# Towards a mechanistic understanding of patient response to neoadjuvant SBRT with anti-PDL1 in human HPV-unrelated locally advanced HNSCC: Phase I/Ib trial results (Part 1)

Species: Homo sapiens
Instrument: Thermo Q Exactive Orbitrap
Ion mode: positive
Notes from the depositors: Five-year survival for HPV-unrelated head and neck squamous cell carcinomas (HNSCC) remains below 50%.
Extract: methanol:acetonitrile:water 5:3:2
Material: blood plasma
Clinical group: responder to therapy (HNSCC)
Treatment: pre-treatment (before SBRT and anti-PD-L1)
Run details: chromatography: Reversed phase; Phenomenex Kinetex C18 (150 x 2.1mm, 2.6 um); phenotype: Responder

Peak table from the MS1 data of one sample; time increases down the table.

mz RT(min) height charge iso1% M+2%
828.550 3.78 3.0e4 - - -
795.572 3.78 2.5e4 - - -
876.569 3.78 2.3e4 - - -
771.570 3.78 2.0e4 - - -
103.956 3.79 6.4e4 - - -
399.770 3.80 3.4e5 2 54 -
182.022 3.80 3.4e5 - - -
143.981 3.80 3.1e5 - - -
102.533 3.80 2.8e5 - - -
224.987 3.80 2.7e5 - - -
354.931 3.80 2.6e5 - - -
181.988 3.80 2.5e5 - - -
418.747 3.80 2.5e5 - - -
124.544 3.80 2.4e5 - - -
410.761 3.80 2.3e5 2 51 -
780.551 3.80 2.1e5 1 55 -
732.552 3.80 2.1e5 1 45 -
271.658 3.80 2.0e5 - - -
182.962 3.80 2.0e5 - - -
140.986 3.80 2.0e5 - - -
266.609 3.80 1.9e5 - - -
756.552 3.80 1.8e5 - - -
406.747 3.80 1.8e5 - - -
221.994 3.80 1.7e5 - - -
208.015 3.80 1.7e5 - - -
193.504 3.80 1.7e5 - - -
200.995 3.80 1.6e5 - - -
143.959 3.80 1.6e5 - - -
188.978 3.80 1.6e5 - - -
142.991 3.80 1.6e5 - - -
478.329 3.80 1.5e5 - - -
103.032 3.80 1.5e5 - - -
180.022 3.80 1.4e5 - - -
398.761 3.80 1.4e5 - - -
184.018 3.80 1.4e5 - - -
165.991 3.80 1.3e5 - - -
82.023 3.80 1.2e5 - - -
115.557 3.80 1.1e5 - - -
142.984 3.80 1.1e5 - - -
173.067 3.80 1.0e5 - - -
216.982 3.80 1.0e5 - - -
192.062 3.80 1.0e5 - - -
82.015 3.80 1.0e5 - - -
166.064 3.80 1.0e5 - - -
207.501 3.80 9.1e4 - - -
95.546 3.80 8.3e4 - - -
74.531 3.80 8.0e4 - - -
115.059 3.80 7.6e4 - - -
543.325 3.80 5.9e4 - - -
98.962 3.80 2.4e5 - - -
91.006 3.80 2.4e5 - - -
412.777 3.80 2.1e5 2 53 -
408.257 3.80 2.0e5 - - -
134.530 3.80 1.8e5 - - -
290.132 3.80 1.4e5 - - -
421.265 3.80 1.0e5 - - -
800.613 3.80 8.8e4 - - -
494.323 3.80 6.9e4 - - -
167.986 3.80 5.7e4 - - -
744.553 3.80 5.2e4 - - -
131.021 3.81 1.4e5 - - -
100.012 3.81 1.1e5 - - -
113.519 3.81 1.2e5 - - -
180.044 3.82 2.7e5 - - -
759.637 3.82 1.6e5 - - -
87.510 3.82 1.3e5 - - -
92.504 3.82 1.1e5 - - -
120.026 3.82 1.0e5 - - -
785.650 3.82 1.0e5 - - -
690.561 3.82 7.3e4 - - -
289.134 3.82 3.2e5 - - -
89.009 3.82 2.7e5 - - -
200.012 3.82 1.8e5 - - -
108.523 3.82 1.5e5 - - -
518.323 3.82 1.4e5 - - -
757.554 3.82 1.4e5 - - -
191.014 3.82 1.3e5 - - -
813.682 3.82 1.2e5 - - -
150.988 3.82 1.2e5 - - -
329.270 3.82 1.1e5 - - -
125.000 3.82 1.1e5 - - -
286.635 3.82 1.1e5 - - -
118.028 3.82 9.4e4 - - -
195.020 3.82 9.2e4 - - -
142.987 3.82 8.9e4 - - -
91.009 3.83 1.2e5 - - -
83.487 3.83 9.4e4 - - -
82.638 3.83 9.4e4 - - -
108.525 3.83 8.8e4 - - -
729.590 3.83 8.0e4 - - -
112.518 3.84 2.5e5 - - -
119.014 3.84 1.8e5 - - -
196.993 3.84 1.6e5 - - -
82.066 3.84 1.5e5 - - -
137.037 3.84 1.4e5 - - -
287.134 3.84 1.1e5 - - -
99.014 3.84 1.0e5 - - -
93.504 3.84 7.0e4 - - -
280.148 3.84 3.1e5 - - -
310.154 3.84 3.1e5 2 31 -
